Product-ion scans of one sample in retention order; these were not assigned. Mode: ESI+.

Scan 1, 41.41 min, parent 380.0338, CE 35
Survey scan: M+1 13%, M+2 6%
• 311.9486|100

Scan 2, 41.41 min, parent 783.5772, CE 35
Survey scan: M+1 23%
• 747.3746|4
• 723.1652|24
• 708.2997|33
• 685.3051|11
• 676.5021|27
• 670.3083|15
• 642.4453|58
• 611.3302|8
• 600.7073|4
• 521.2518|25
• 520.3741|42
• 506.4509|14
• 504.4736|7
• 503.4562|86
• 502.4434|100
• 500.4240|6
• 461.4297|7
• 447.3553|15
• 423.4536|21
• 257.1408|14
• 247.0740|6

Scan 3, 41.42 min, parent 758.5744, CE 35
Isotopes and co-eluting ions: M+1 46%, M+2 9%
• 740.1948|12
• 727.5101|12
• 575.5452|38
• 535.2138|6
• 502.4195|83
• 496.4662|100
• 478.4808|29
• 465.3773|3
• 419.2625|7

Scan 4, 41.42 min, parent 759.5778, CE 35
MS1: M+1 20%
• 631.2906|8
• 576.3706|5
• 535.3793|16
• 520.3510|32
• 503.3764|56
• 502.3857|100
• 497.4637|54
• 496.2401|62
• 479.5355|7
• 478.5417|59
• 455.2820|4
• 363.0464|8

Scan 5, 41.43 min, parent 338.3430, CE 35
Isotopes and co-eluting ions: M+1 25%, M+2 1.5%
• 321.2621|100
• 268.2974|6
• 212.2456|6
• 198.2327|4
• 177.2202|4
• 170.2051|4
• 163.1518|6
• 149.1520|7
• 135.1367|5
• 123.0864|3

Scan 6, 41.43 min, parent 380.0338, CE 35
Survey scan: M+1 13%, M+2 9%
• 311.9308|100

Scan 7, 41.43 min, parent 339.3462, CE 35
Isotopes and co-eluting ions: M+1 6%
• 322.2135|100
• 303.7534|8
• 283.3325|4
• 255.2585|4
• 241.2533|5
• 149.1858|3

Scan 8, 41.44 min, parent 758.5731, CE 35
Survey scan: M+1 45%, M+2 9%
• 740.7031|5
• 715.6895|6
• 712.4788|20
• 575.3475|15
• 573.2277|6
• 535.3155|9
• 520.2670|34
• 503.4503|6
• 502.4491|48
• 496.5398|20
• 495.8541|72
• 478.4715|100
• 443.5137|10

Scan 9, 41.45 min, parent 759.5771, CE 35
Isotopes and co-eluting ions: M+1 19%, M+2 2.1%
• 736.0297|19
• 542.6186|50
• 535.5684|8
• 521.2261|21
• 520.3696|36
• 503.4406|37
• 502.4681|58
• 497.2563|23
• 496.2862|100
• 479.3028|68
• 478.3965|76
• 466.5061|17
• 465.4638|56
• 451.4569|7

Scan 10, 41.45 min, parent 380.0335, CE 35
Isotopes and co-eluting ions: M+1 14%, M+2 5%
• 311.9559|100

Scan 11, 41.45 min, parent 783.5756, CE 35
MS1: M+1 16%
• 766.3898|27
• 745.6871|7
• 737.2911|14
• 724.4738|33
• 723.4659|29
• 683.7874|20
• 674.2605|24
• 670.0515|5
• 659.2959|4
• 623.3024|4
• 615.3798|6
• 600.6696|10
• 599.4172|8
• 598.6777|30
• 561.6697|4
• 559.0707|32
• 522.9875|10
• 521.3746|30
• 520.3705|100
• 515.3622|27
• 504.6642|15
• 503.3831|80
• 502.5052|98
• 501.8243|30
• 497.2410|11
• 486.2300|10
• 478.1418|10
• 428.9631|5
• 395.2239|14
• 327.2602|8
• 317.7937|4

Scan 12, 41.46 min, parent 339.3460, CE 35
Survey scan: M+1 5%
• 322.3046|100
• 304.2933|74
• 283.3491|3
• 227.2208|5
• 212.2099|3
• 170.1682|3
• 150.1817|4
• 149.1897|4

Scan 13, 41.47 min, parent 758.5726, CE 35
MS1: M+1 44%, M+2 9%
• 617.6505|25
• 575.2891|23
• 573.4576|33
• 535.5026|12
• 520.2480|24
• 502.3092|67
• 496.3891|100
• 478.3828|55

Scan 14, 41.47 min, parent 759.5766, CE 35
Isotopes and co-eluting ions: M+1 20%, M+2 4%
• 740.9474|5
• 723.3924|18
• 576.6198|8
• 575.1807|6
• 535.3512|64
• 503.5243|27
• 502.4264|59
• 497.3670|25
• 496.3980|100
• 479.3958|27
• 478.4599|56
• 465.3998|13

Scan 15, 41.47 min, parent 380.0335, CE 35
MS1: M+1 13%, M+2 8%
• 311.9690|100

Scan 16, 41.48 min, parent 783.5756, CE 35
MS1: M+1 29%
• 737.2933|5
• 723.3303|15
• 722.1972|51
• 670.3486|8
• 654.7684|13
• 642.5550|15
• 600.1505|24
• 599.3683|5
• 554.0784|59
• 525.2541|10
• 521.3787|39
• 520.1060|19
• 506.1370|7
• 503.3642|90
• 502.2700|100
• 500.4679|50
• 499.1785|10
• 477.1807|30
• 454.5028|15
• 387.9928|15
• 366.8346|25

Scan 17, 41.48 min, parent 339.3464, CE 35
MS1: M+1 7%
• 322.2441|100
• 304.3088|67
• 255.3056|5
• 241.2591|5
• 213.2674|3

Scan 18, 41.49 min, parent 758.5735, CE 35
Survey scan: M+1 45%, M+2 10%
• 630.2181|16
• 617.0852|12
• 575.3167|30
• 573.3848|28
• 535.8198|9
• 520.3553|14
• 502.4174|100
• 496.3432|66
• 478.5135|65
• 457.3565|35

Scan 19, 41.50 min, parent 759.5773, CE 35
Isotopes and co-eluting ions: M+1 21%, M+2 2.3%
• 718.8176|3
• 598.2230|7
• 576.4415|24
• 575.7087|4
• 536.5713|8
• 535.1816|46
• 522.9897|9
• 509.1708|8
• 503.4353|43
• 502.3555|83
• 497.3448|12
• 496.4173|100
• 478.4344|60
• 465.2319|68
• 324.3418|8

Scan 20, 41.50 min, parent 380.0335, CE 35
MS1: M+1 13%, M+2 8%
• 311.9542|100

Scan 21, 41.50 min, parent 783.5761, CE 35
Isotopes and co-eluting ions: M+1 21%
• 760.9999|15
• 751.4279|15
• 739.2519|5
• 724.2081|56
• 718.1432|20
• 673.9552|19
• 671.3473|12
• 651.8846|37
• 600.3483|25
• 598.8812|5
• 566.6450|13
• 558.8210|100
• 554.0167|48
• 527.0980|25
• 523.5353|8
• 521.0450|24
• 520.3433|34
• 519.4399|8
• 503.6628|28
• 502.1990|75
• 500.2299|9
• 486.4844|16
• 480.1514|20
• 478.4745|33
• 455.0559|7
• 443.3286|5
• 362.2213|22

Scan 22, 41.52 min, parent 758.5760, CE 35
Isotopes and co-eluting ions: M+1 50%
• 740.0548|17
• 633.0529|8
• 575.7357|11
• 573.5304|13
• 551.3172|28
• 520.2990|10
• 502.3661|100
• 496.2139|81
• 478.4170|24
• 465.2334|19

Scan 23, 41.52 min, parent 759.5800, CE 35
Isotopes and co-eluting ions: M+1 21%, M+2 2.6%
• 709.0809|88
• 690.5726|15
• 576.4157|59
• 575.3427|36
• 573.4362|4
• 535.1646|100
• 533.6591|11
• 503.2910|76
• 502.2453|72
• 497.7863|6
• 497.1627|24
• 496.3003|94
• 479.2849|63
• 478.5184|28
• 466.3373|17
• 465.4054|45
• 373.2016|10

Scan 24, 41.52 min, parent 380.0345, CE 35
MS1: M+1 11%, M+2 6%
• 311.9399|100

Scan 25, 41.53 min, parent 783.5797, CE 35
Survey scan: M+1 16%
• 774.3782|19
• 765.4728|17
• 751.1042|75
• 724.0604|7
• 723.4312|38
• 700.3900|13
• 679.2956|28
• 649.9548|9
• 600.6379|72
• 598.3490|34
• 521.4348|92
• 520.2424|50
• 503.4756|100
• 502.4998|49
• 446.2150|7

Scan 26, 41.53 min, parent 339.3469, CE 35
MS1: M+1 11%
• 322.2741|100
• 304.2934|68
• 283.2727|4
• 269.2963|4
• 255.2820|4
• 241.2944|6

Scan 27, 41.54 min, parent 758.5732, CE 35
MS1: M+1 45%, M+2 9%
• 740.8995|5
• 575.8591|11
• 575.0966|5
• 573.2394|12
• 560.2479|6
• 535.1545|42
• 520.3697|15
• 502.8750|20
• 502.2384|100
• 496.4776|94
• 478.3066|76
• 399.2004|10

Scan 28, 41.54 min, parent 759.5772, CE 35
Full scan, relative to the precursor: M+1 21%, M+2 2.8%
• 731.3092|4
• 576.5878|12
• 575.5384|3
• 574.3652|7
• 536.5167|8
• 535.3210|100
• 521.3107|21
• 520.5385|13
• 502.3249|25
• 497.3535|9
• 496.3988|85
• 478.2565|51
• 465.2829|54
• 343.3856|4

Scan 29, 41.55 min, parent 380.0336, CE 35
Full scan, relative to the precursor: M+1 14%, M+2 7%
• 311.9459|100

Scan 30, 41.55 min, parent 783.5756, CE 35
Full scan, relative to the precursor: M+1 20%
• 764.5815|26
• 758.5045|13
• 755.4247|25
• 751.9322|19
• 747.5685|22
• 742.0446|14
• 727.4382|13
• 667.3716|10
• 665.6132|9
• 642.2642|17
• 600.6227|24
• 598.7094|9
• 540.8154|11
• 521.2946|28
• 520.4835|36
• 518.5931|7
• 503.4162|79
• 502.5925|100
• 500.3191|7
• 341.3107|16
• 307.9901|23

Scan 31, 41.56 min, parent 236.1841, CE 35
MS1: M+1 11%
• 87.0936|60
• 86.1004|100

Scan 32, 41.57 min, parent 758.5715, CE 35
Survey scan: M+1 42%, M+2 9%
• 733.0535|24
• 667.5869|20
• 575.4894|4
• 573.4407|15
• 520.5378|10
• 502.3242|87
• 496.4511|100
• 478.4585|77
• 477.7335|4
• 465.3716|31

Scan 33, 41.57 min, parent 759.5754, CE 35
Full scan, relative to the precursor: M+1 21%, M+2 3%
• 631.7191|5
• 629.2353|7
• 575.3588|23
• 573.9640|13
• 536.3372|12
• 535.3446|60
• 503.3702|57
• 502.3325|100
• 497.6613|59
• 496.3551|71
• 479.5054|38
• 465.4171|71

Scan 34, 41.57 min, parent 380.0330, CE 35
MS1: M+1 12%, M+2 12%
• 311.9299|100

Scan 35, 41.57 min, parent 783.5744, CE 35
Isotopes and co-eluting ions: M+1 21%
• 642.2932|10
• 607.6208|5
• 598.3436|16
• 559.3871|38
• 558.6808|93
• 521.4056|42
• 520.3301|35
• 504.6156|5
• 503.4395|100
• 502.3566|87
• 359.2789|4
• 320.0616|13
• 316.9566|9

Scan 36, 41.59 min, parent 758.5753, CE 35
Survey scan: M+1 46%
• 701.8796|8
• 673.0141|22
• 575.4636|11
• 535.2738|20
• 520.3278|4
• 503.3298|4
• 502.2167|100
• 496.4560|52
• 495.8391|19
• 473.4644|9
• 465.6942|8

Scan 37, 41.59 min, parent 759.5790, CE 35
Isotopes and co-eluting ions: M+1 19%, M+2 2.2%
• 736.3702|6
• 622.5432|8
• 535.2263|100
• 503.4185|14
• 502.8032|21
• 497.5014|7
• 496.4364|5
• 478.4808|28
• 465.7549|5
• 464.9268|27
• 455.2650|4

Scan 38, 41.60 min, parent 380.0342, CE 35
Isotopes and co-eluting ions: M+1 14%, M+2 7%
• 311.9306|100

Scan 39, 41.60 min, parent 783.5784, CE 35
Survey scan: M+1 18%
• 765.3924|11
• 726.9119|7
• 724.4193|22
• 723.0907|6
• 722.3659|9
• 695.1260|5
• 684.6989|10
• 645.2983|4
• 642.7265|18
• 623.9788|7
• 600.3372|13
• 583.5748|8
• 526.7750|13
• 521.4124|15
• 520.3469|50
• 519.7454|3
• 506.4683|6
• 504.7190|5
• 503.2252|92
• 502.2778|100
• 501.4960|24
• 480.5246|6
• 380.2540|9
• 302.2609|6

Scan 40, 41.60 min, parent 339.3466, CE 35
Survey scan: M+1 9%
• 322.2906|100
• 303.8553|15
• 241.2113|5
• 227.2714|4
• 213.2064|3
• 178.2227|3
• 164.1417|3

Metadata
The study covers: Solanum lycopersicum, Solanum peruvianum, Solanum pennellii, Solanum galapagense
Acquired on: LTQ-FT (Thermo Fisher Scientific)
This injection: organism: Solanum habrochaites; cultivar: LA1777; tissue: fruit
Project: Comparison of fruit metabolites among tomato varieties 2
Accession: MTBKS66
